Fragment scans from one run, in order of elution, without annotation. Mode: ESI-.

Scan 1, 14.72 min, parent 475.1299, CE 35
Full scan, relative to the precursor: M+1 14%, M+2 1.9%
mass | relative abundance [%]
341.8502 | 100
338.2535 | 41
348.0262 | 38
340.0904 | 29
399.0612 | 24
458.5356 | 23
280.1231 | 23
204.0800 | 19
334.0080 | 17
314.1674 | 17
358.1514 | 15
416.1073 | 15

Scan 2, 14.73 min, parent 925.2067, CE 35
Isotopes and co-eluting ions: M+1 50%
mass | relative abundance [%]
907.5812 | 100
582.8611 | 42
847.5873 | 28
792.8687 | 25
865.2813 | 16

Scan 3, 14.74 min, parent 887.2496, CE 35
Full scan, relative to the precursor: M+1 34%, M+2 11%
mass | relative abundance [%]
646.2352 | 100
382.0964 | 22
799.8423 | 16
545.7433 | 15
384.3951 | 13
645.2047 | 12
544.8591 | 9
331.0844 | 6
340.3311 | 6

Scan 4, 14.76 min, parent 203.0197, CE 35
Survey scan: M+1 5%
mass | relative abundance [%]
97.0016 | 100
140.9202 | 83
115.0616 | 44
69.0304 | 41
185.0035 | 17
87.0264 | 13
72.9649 | 11
158.9785 | 11
129.0074 | 10
79.0105 | 5
116.9422 | 4
99.0335 | 4
110.9893 | 4
113.0416 | 3
131.0312 | 2
70.9945 | 2

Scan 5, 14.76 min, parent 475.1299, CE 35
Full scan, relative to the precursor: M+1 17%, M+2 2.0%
mass | relative abundance [%]
457.1377 | 100
415.0989 | 50
241.1260 | 26
202.8908 | 22
422.3121 | 21
341.1978 | 20
385.1378 | 19
337.4197 | 18
409.5016 | 17
347.2739 | 11
225.1654 | 11
281.2477 | 9
355.1211 | 9
198.9212 | 8
257.0861 | 8
394.4391 | 7
411.4679 | 7
195.1570 | 7

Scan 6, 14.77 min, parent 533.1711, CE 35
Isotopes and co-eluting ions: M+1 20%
mass | relative abundance [%]
191.0693 | 100
398.8928 | 3
489.0510 | 3
501.3174 | 2

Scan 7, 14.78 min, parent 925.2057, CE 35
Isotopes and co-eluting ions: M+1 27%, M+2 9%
mass | relative abundance [%]
907.2584 | 100
864.9671 | 41
645.2834 | 36
595.2324 | 33
577.4326 | 18
320.7234 | 13

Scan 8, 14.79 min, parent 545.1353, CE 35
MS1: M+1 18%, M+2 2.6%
mass | relative abundance [%]
202.9979 | 100
431.2612 | 2

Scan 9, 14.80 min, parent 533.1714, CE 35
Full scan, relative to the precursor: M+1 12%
mass | relative abundance [%]
191.0826 | 100
399.0024 | 5

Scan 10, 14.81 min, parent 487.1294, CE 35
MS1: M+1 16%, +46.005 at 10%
mass | relative abundance [%]
144.9547 | 100
468.9781 | 39
351.3939 | 17
411.0786 | 17
190.9415 | 14
378.9997 | 14
393.0853 | 12
432.7827 | 11
326.8665 | 11
302.9681 | 11
343.3271 | 11
424.9496 | 11
421.4683 | 9
454.9794 | 9
310.9106 | 7
427.0576 | 6
244.9414 | 6
292.8124 | 6

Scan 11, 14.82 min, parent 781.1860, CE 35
mass | relative abundance [%]
605.2560 | 100
483.2080 | 23
577.1622 | 22
762.2786 | 22
682.8801 | 18
645.2595 | 17
606.0700 | 14
499.0392 | 14
277.2123 | 14
679.2048 | 12
454.9702 | 9
749.4991 | 9
633.1988 | 6
720.4728 | 6
538.8669 | 5

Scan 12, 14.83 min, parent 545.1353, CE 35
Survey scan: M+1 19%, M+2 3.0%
mass | relative abundance [%]
202.9955 | 100
203.9437 | 81
412.2682 | 32
502.1463 | 15
234.8350 | 14
369.0285 | 12
441.9048 | 11
413.9866 | 10
342.1564 | 10
387.3610 | 9
334.2023 | 9
333.2539 | 8
527.6312 | 8
311.0756 | 7
304.2700 | 7
389.1447 | 5
320.1641 | 5
289.8472 | 5

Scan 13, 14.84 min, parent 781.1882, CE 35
mass | relative abundance [%]
439.1213 | 100
645.2974 | 90
576.9743 | 88
582.9734 | 61
514.6033 | 52
436.9841 | 42
604.0146 | 37
495.1716 | 29
570.7794 | 26
605.2789 | 24
749.1171 | 24
647.2324 | 18
643.1171 | 17
417.9706 | 16
531.0107 | 15
538.6746 | 15
651.5098 | 15
591.2761 | 13

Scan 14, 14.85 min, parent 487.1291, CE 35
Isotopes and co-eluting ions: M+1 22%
mass | relative abundance [%]
144.9086 | 100
425.2301 | 18
450.9528 | 17
399.1116 | 17
351.1423 | 14
468.8986 | 14
311.3541 | 12
352.9104 | 11
383.0005 | 11
175.0553 | 10
414.9936 | 10
312.8098 | 10
423.0107 | 7
386.9222 | 6
326.8431 | 5
457.2543 | 5
442.7683 | 5
394.9369 | 4

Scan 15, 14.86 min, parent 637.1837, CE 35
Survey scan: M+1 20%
mass | relative abundance [%]
295.2403 | 100
538.9832 | 15
503.1437 | 10
619.6255 | 7
461.1620 | 5
490.8907 | 5
429.0538 | 5
592.8044 | 3
579.1470 | 3
533.1745 | 3
463.0223 | 3
541.0977 | 2
489.1799 | 2
403.1352 | 2
458.7281 | 2
444.9581 | 2

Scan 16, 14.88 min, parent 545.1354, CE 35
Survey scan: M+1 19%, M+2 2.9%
mass | relative abundance [%]
204.0726 | 100
203.0539 | 98
369.9003 | 24
334.1468 | 23
432.1853 | 22
411.1713 | 19
263.1335 | 18
412.0034 | 16
353.9397 | 15
414.0451 | 14
397.6660 | 12
501.9770 | 9
528.2604 | 9
352.4169 | 8
269.0719 | 7
503.2162 | 5
350.9936 | 5
335.1321 | 5

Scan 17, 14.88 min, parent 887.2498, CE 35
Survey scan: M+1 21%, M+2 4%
mass | relative abundance [%]
645.1935 | 100
738.8633 | 26
543.7775 | 15
592.9808 | 11
383.1110 | 7
657.8849 | 7
551.1360 | 7
752.8503 | 5
377.7510 | 4
826.6001 | 4
544.8507 | 3

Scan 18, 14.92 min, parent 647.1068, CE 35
mass | relative abundance [%]
605.2973 | 100
587.2692 | 80
615.1062 | 52
415.2143 | 26
586.1961 | 21
265.1625 | 19
397.1245 | 15
514.2215 | 11
555.2178 | 10
283.1916 | 9
305.1440 | 8
379.1295 | 7
529.1937 | 7
513.1445 | 6
573.2781 | 6
629.3376 | 5
597.3150 | 4
515.1666 | 4

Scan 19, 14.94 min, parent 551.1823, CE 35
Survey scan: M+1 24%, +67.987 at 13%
mass | relative abundance [%]
209.1094 | 100
325.1821 | 12
533.1320 | 6
417.0654 | 5
203.0985 | 4
358.9774 | 3
505.1785 | 2

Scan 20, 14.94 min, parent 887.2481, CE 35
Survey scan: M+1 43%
mass | relative abundance [%]
645.3027 | 100
604.5649 | 27
576.6920 | 25
738.8509 | 20
643.4963 | 15
694.8500 | 8
339.0283 | 7
827.0602 | 5
544.6764 | 5
646.7883 | 4

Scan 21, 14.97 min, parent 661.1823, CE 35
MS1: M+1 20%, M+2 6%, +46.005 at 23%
mass | relative abundance [%]
629.1396 | 100
471.1970 | 64
585.1644 | 35
643.1230 | 32
513.2475 | 20
567.1447 | 16
619.3474 | 14
601.1841 | 12
453.1604 | 9
411.1868 | 7
569.0541 | 6
495.2016 | 5
435.0609 | 4
527.1050 | 3
403.2039 | 3
318.9300 | 3
393.3295 | 3
507.1422 | 3

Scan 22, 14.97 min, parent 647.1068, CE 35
mass | relative abundance [%]
605.2837 | 100
587.2704 | 89
615.1992 | 48
415.1345 | 23
265.1331 | 20
586.2485 | 16
397.2693 | 15
379.2771 | 11
555.2609 | 10
529.3193 | 9
573.1954 | 9
283.2455 | 8
629.2437 | 7
568.2631 | 6
305.1870 | 5
514.1826 | 5
515.1776 | 4
215.0137 | 3

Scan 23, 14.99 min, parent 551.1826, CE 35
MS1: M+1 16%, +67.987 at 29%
mass | relative abundance [%]
209.0197 | 100
325.1000 | 15
533.2221 | 7
359.0398 | 7
417.0461 | 6
375.0090 | 3
479.0452 | 3
504.0900 | 3
447.2216 | 2
321.4005 | 2

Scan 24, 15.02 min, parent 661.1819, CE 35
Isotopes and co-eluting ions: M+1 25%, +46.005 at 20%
mass | relative abundance [%]
629.1749 | 100
471.1636 | 66
585.1382 | 35
643.2350 | 22
513.2123 | 21
619.2402 | 12
453.1221 | 11
601.2471 | 9
567.3979 | 8
495.1661 | 6
566.7875 | 5
411.1454 | 5
507.3530 | 3
393.0784 | 2
527.0062 | 2
587.3357 | 2

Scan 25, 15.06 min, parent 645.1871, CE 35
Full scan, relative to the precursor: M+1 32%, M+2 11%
mass | relative abundance [%]
585.2103 | 100
513.1277 | 35
567.2198 | 29
453.0421 | 13
603.1671 | 7
435.1537 | 4
613.1946 | 4
321.1611 | 4
381.2260 | 3
553.2604 | 3
627.1408 | 3
481.0719 | 3
440.9420 | 2

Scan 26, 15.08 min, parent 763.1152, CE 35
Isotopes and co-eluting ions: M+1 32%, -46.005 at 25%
mass | relative abundance [%]
421.0236 | 100
316.9046 | 18
495.9150 | 15
664.9983 | 9
612.5977 | 8
663.0350 | 8
674.9744 | 7
684.4495 | 7
659.3115 | 7
427.3970 | 7
571.1020 | 5
628.5261 | 5
419.2506 | 4
591.2473 | 4
378.8082 | 4
718.9782 | 3
744.4350 | 3

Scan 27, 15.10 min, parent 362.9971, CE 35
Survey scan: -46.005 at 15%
mass | relative abundance [%]
191.0422 | 100
345.0715 | 12
132.9853 | 9
303.0992 | 9
258.9761 | 6
233.1061 | 5
110.9813 | 3

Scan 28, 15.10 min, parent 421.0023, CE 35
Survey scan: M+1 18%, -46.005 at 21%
mass | relative abundance [%]
191.0183 | 100
317.0123 | 8
402.9881 | 6

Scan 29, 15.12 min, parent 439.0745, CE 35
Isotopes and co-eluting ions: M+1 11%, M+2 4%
mass | relative abundance [%]
334.9563 | 100
304.9315 | 71
421.1367 | 67
191.0363 | 62
276.9795 | 42
259.1554 | 41
341.1296 | 23
376.9697 | 21
403.1943 | 15
367.0730 | 12
240.9641 | 10
306.8892 | 8
351.0538 | 8
395.2274 | 8
332.9935 | 7
361.1495 | 6
395.8297 | 5
192.2478 | 5

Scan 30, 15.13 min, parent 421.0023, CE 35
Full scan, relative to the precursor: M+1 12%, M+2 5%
mass | relative abundance [%]
191.0674 | 100
317.0308 | 8
402.9957 | 7

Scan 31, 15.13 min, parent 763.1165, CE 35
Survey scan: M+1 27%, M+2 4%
mass | relative abundance [%]
664.6306 | 100
421.1425 | 95
628.8947 | 21
317.0373 | 17
658.3939 | 15
515.5209 | 14
744.7763 | 14
682.7435 | 13
732.6476 | 12
587.1611 | 12
347.0553 | 11
254.7827 | 10
571.1989 | 10
403.1442 | 10
559.0419 | 10
377.1683 | 8
627.3577 | 7
734.8733 | 7

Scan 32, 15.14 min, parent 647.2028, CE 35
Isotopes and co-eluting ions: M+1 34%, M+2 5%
mass | relative abundance [%]
605.2490 | 100
587.1458 | 95
615.2210 | 56
415.2734 | 42
397.1340 | 22
265.0466 | 17
573.3354 | 14
555.2488 | 12
305.0507 | 11
283.2294 | 10
379.3550 | 9
569.1182 | 8
629.2985 | 8
512.9609 | 6
247.0790 | 5
443.0367 | 5
470.9387 | 4
245.0293 | 3

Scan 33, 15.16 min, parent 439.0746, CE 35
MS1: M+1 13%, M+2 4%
mass | relative abundance [%]
304.9205 | 100
334.9335 | 100
191.0620 | 81
259.0502 | 63
420.8437 | 43
341.0734 | 36
377.1163 | 23
277.0975 | 20
240.9073 | 12
403.3986 | 11
395.3131 | 9
316.2458 | 8
267.3112 | 8
378.9445 | 8
317.1906 | 8
307.9330 | 7
285.1543 | 7
229.1238 | 7

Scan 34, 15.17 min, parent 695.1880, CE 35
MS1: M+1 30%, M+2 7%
mass | relative abundance [%]
353.0257 | 100
630.8890 | 94
596.6769 | 84
521.3202 | 52
503.0671 | 51
560.6956 | 48
610.8963 | 48
677.2692 | 40
481.0502 | 40
651.4413 | 35
591.0012 | 26
407.2375 | 19
595.3002 | 18
281.1010 | 16
539.9793 | 13

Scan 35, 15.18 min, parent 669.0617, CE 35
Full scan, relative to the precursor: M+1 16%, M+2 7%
mass | relative abundance [%]
326.9389 | 100
476.7920 | 39
326.2963 | 24
191.0764 | 21
534.9022 | 19
411.2621 | 15
609.4712 | 13
497.0261 | 9
624.1768 | 5
474.9219 | 5
283.0989 | 5
472.9526 | 4
649.7188 | 3
252.0408 | 3
493.0231 | 3
570.9308 | 3
545.1437 | 2
319.3417 | 2

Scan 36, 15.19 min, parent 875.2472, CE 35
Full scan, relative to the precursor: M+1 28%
mass | relative abundance [%]
645.1841 | 100
683.2480 | 38
685.0961 | 32
788.1681 | 19
768.8825 | 19
776.6141 | 18
786.6733 | 18
856.9973 | 18
533.0702 | 17
741.1042 | 17
739.1273 | 14
545.2506 | 12

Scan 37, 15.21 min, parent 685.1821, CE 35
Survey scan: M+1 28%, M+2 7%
mass | relative abundance [%]
667.1888 | 100
521.0871 | 22
581.1723 | 17
625.1151 | 12
539.0654 | 9
342.9225 | 8
345.0771 | 7
321.0305 | 5
363.0178 | 5
303.0751 | 5

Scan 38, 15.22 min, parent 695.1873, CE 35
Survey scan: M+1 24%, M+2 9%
mass | relative abundance [%]
596.9001 | 100
503.2061 | 88
353.0305 | 43
677.3884 | 36
366.8890 | 24
263.0282 | 18
239.0342 | 18

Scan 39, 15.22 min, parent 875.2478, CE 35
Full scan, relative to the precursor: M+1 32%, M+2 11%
mass | relative abundance [%]
645.0816 | 100
682.7549 | 26
741.2172 | 25
533.0929 | 20
777.3796 | 15
377.0559 | 10
856.7525 | 7
701.0445 | 6
429.0912 | 5
771.0745 | 4

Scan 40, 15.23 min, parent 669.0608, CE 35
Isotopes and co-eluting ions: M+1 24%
mass | relative abundance [%]
476.9771 | 100
326.9235 | 92
191.1302 | 16
459.0618 | 16
625.0974 | 14
570.9850 | 13
493.0446 | 11
545.1826 | 10
361.1663 | 10
475.2674 | 9
521.9864 | 7
650.7460 | 6
373.2121 | 6
205.0116 | 5
343.1127 | 3
479.2961 | 2

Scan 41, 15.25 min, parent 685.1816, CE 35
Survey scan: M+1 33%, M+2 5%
mass | relative abundance [%]
667.1589 | 100
521.2563 | 18
581.1680 | 15
625.2130 | 14
342.9412 | 10
539.1379 | 7
303.0796 | 7
321.0076 | 6
344.9730 | 6
363.0724 | 3

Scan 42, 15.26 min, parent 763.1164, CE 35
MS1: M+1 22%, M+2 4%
mass | relative abundance [%]
660.7374 | 100
572.2501 | 89
529.8720 | 63
572.9031 | 58
421.8494 | 54
317.0143 | 53
528.1229 | 37
421.0476 | 27
666.5400 | 25

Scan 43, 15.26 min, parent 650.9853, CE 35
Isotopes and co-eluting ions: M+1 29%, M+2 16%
mass | relative abundance [%]
458.9233 | 100

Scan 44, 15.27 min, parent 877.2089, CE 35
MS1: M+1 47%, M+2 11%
mass | relative abundance [%]
647.1971 | 100
685.1020 | 33
779.3282 | 19
605.3129 | 19
773.0823 | 13
645.4156 | 13
740.6809 | 10
677.2300 | 9
842.8733 | 7
647.8120 | 6

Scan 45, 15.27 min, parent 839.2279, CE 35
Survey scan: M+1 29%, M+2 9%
mass | relative abundance [%]
516.5692 | 100
497.0157 | 76
392.7987 | 26
820.6382 | 25
639.1835 | 23
741.3607 | 20
821.2573 | 15

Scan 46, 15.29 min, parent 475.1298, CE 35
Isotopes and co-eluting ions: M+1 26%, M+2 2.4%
mass | relative abundance [%]
456.8350 | 100
371.0396 | 21
412.8388 | 18
341.0746 | 13
438.8548 | 10
394.9801 | 7
430.7680 | 5
385.0085 | 4

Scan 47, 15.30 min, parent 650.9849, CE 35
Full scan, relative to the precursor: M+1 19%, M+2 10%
mass | relative abundance [%]
458.9338 | 100

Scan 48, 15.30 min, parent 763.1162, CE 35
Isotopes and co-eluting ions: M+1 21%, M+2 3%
mass | relative abundance [%]
517.5731 | 100
559.0253 | 79
420.9912 | 72
640.6239 | 65
535.0354 | 63
422.0588 | 42
665.6273 | 34
664.4235 | 32
666.4641 | 27
630.0763 | 20

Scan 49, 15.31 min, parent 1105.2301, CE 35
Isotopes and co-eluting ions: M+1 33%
mass | relative abundance [%]
1085.5225 | 100
859.1064 | 67
985.7047 | 26

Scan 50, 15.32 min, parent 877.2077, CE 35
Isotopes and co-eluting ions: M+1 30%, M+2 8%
mass | relative abundance [%]
647.2869 | 100
684.9926 | 58
779.1544 | 32
700.8005 | 21
858.2796 | 9

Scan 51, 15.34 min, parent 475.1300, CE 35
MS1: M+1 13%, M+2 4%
mass | relative abundance [%]
456.9893 | 100
413.0605 | 36
370.9409 | 17
341.1711 | 7
431.0507 | 6
394.8799 | 6
133.0782 | 2

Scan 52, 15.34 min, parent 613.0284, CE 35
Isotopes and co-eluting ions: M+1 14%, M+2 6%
mass | relative abundance [%]
421.0944 | 100
402.9453 | 4
317.1083 | 2

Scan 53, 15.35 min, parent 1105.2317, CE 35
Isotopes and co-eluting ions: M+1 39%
mass | relative abundance [%]
913.0610 | 100
1043.3368 | 67

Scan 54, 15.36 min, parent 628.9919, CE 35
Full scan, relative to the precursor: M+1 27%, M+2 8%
mass | relative abundance [%]
436.9887 | 100
418.7870 | 18
332.9686 | 13
611.3163 | 4
314.7119 | 3

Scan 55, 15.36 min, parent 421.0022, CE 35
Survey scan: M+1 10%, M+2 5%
mass | relative abundance [%]
191.0444 | 100
191.9618 | 90
172.8482 | 6
404.0209 | 5
315.9565 | 4
403.1308 | 3
316.8299 | 2
174.0353 | 2
317.9536 | 2

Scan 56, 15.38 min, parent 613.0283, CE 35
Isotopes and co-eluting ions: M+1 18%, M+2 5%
mass | relative abundance [%]
421.1090 | 100
402.9481 | 9

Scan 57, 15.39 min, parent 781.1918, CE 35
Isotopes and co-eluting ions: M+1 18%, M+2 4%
mass | relative abundance [%]
438.9060 | 100
645.2360 | 20
588.9681 | 19
335.0266 | 13
505.0662 | 12
683.2945 | 6
676.7934 | 3
229.0210 | 3
633.2059 | 3
467.1071 | 3
317.2210 | 3
332.9940 | 3
421.0399 | 2
383.0699 | 2
718.9734 | 2

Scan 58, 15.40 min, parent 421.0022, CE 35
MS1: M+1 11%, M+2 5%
mass | relative abundance [%]
191.0056 | 100
192.0528 | 72
318.0462 | 9
403.2419 | 8
404.1051 | 5
174.1295 | 3

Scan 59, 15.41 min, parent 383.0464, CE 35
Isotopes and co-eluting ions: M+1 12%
mass | relative abundance [%]
267.0144 | 100
341.1074 | 79
364.7007 | 63
190.9114 | 51
348.1551 | 27
339.7593 | 26
323.1970 | 21
202.8858 | 16
339.1442 | 12
241.0237 | 11
360.3249 | 10
253.2043 | 7

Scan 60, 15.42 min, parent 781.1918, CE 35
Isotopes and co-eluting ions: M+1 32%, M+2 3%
mass | relative abundance [%]
438.9730 | 100
589.0848 | 34
334.9094 | 17
645.4436 | 15
437.7949 | 7
497.0845 | 7
421.1031 | 6
587.9503 | 6
607.0566 | 6
591.2919 | 6
762.3923 | 5
436.9009 | 5
736.3400 | 5
246.8843 | 4
402.9594 | 4
529.1619 | 3
683.1157 | 3
245.1187 | 3

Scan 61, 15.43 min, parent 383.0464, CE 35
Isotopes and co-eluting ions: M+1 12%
mass | relative abundance [%]
191.0387 | 100
364.9822 | 61
341.2848 | 23
278.9771 | 20
323.0662 | 16
275.0961 | 13
338.2093 | 11
267.1389 | 9
221.1177 | 7
338.9547 | 7
161.1798 | 6
241.1549 | 5
292.9970 | 4

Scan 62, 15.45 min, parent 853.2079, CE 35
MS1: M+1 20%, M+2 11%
mass | relative abundance [%]
660.9406 | 100
501.4705 | 78
767.1693 | 69
644.9630 | 56
643.0167 | 53
716.8749 | 37
660.2050 | 32
509.8569 | 24
510.8892 | 21

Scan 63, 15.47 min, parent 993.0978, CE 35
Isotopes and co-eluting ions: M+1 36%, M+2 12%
mass | relative abundance [%]
628.8957 | 100
650.7393 | 86

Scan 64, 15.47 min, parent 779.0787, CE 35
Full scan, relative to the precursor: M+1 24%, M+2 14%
mass | relative abundance [%]
436.9490 | 100
586.6354 | 22
685.0606 | 10
624.7410 | 9
605.1396 | 8
314.8270 | 6
718.4331 | 5
333.3386 | 4
359.2458 | 3
229.0349 | 3

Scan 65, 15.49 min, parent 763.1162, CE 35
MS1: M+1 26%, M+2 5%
mass | relative abundance [%]
660.8601 | 100
573.7734 | 49
702.7243 | 32
422.8776 | 32
666.9239 | 28
497.2385 | 24
572.9921 | 12

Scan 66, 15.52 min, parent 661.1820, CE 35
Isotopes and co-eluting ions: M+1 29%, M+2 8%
mass | relative abundance [%]
629.1677 | 100
471.1796 | 51
585.2286 | 31
643.1619 | 17
567.2560 | 15
513.2275 | 14
619.0760 | 7
601.2508 | 7
411.1738 | 4
495.1498 | 4
525.1948 | 4
453.1045 | 4
381.1983 | 3
534.9373 | 2
587.3321 | 2
435.1679 | 2

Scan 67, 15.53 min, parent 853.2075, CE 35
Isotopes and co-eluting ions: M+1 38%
mass | relative abundance [%]
660.8879 | 100
753.1181 | 53
714.5423 | 37
508.6480 | 19

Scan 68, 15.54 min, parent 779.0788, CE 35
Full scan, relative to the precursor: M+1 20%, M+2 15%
mass | relative abundance [%]
436.8710 | 100
586.8535 | 20
716.3379 | 14
681.2072 | 9
483.1184 | 6
717.1644 | 5
586.1273 | 5
646.0963 | 4
359.1936 | 4
419.0810 | 4
598.9874 | 3
314.9366 | 3

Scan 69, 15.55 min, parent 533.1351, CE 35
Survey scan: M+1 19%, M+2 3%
mass | relative abundance [%]
191.0433 | 100
340.9252 | 16
435.1554 | 5
515.0916 | 4
429.1513 | 3
501.2319 | 3
445.2004 | 3
489.0252 | 2
318.9623 | 2

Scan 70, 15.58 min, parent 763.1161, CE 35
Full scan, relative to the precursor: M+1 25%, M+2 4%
mass | relative abundance [%]
572.9976 | 100
630.8787 | 39
420.8511 | 30
467.3632 | 28
379.9759 | 26
497.0502 | 25
475.0611 | 23
485.1232 | 23
423.0549 | 22
468.7949 | 14

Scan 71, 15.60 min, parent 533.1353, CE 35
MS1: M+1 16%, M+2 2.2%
mass | relative abundance [%]
191.0943 | 100
340.8813 | 6
155.1458 | 5
459.1439 | 3
173.0862 | 3
237.0837 | 2
445.3727 | 2
514.5392 | 2

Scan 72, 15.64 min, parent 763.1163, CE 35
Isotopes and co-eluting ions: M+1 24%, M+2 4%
mass | relative abundance [%]
421.1371 | 100
570.8597 | 12
674.8616 | 12
663.3724 | 9
664.3066 | 9
272.8016 | 6
512.3493 | 5
550.6677 | 5
641.5461 | 5
411.0200 | 4
555.0633 | 4

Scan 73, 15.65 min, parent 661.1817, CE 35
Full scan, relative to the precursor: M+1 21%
mass | relative abundance [%]
629.1916 | 100
471.1771 | 80
585.2067 | 35
643.2299 | 28
513.2249 | 25
619.0875 | 14
567.2994 | 14
411.2479 | 8
453.2593 | 8
601.1169 | 7
469.1721 | 4
316.9858 | 4
563.2410 | 4
535.1644 | 4
569.3188 | 4
543.2604 | 3
463.1045 | 2

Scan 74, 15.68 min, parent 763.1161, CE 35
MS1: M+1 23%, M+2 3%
mass | relative abundance [%]
420.9006 | 100
664.3831 | 11
662.1752 | 7
587.1294 | 5
545.3942 | 4
403.4381 | 4
582.9701 | 4
663.3952 | 3
533.1051 | 3
570.9951 | 3
527.2209 | 2

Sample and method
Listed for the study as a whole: Petroselinum crispum, blank sample
Acquired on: LTQ-FT (Thermo Fisher Scientific)
Sample: organism: Petroselinum crispum; cultivar: Paramount; treatment: greenhouse grown, 15N labeled
Project: LC-MS analysis of parsley
Repository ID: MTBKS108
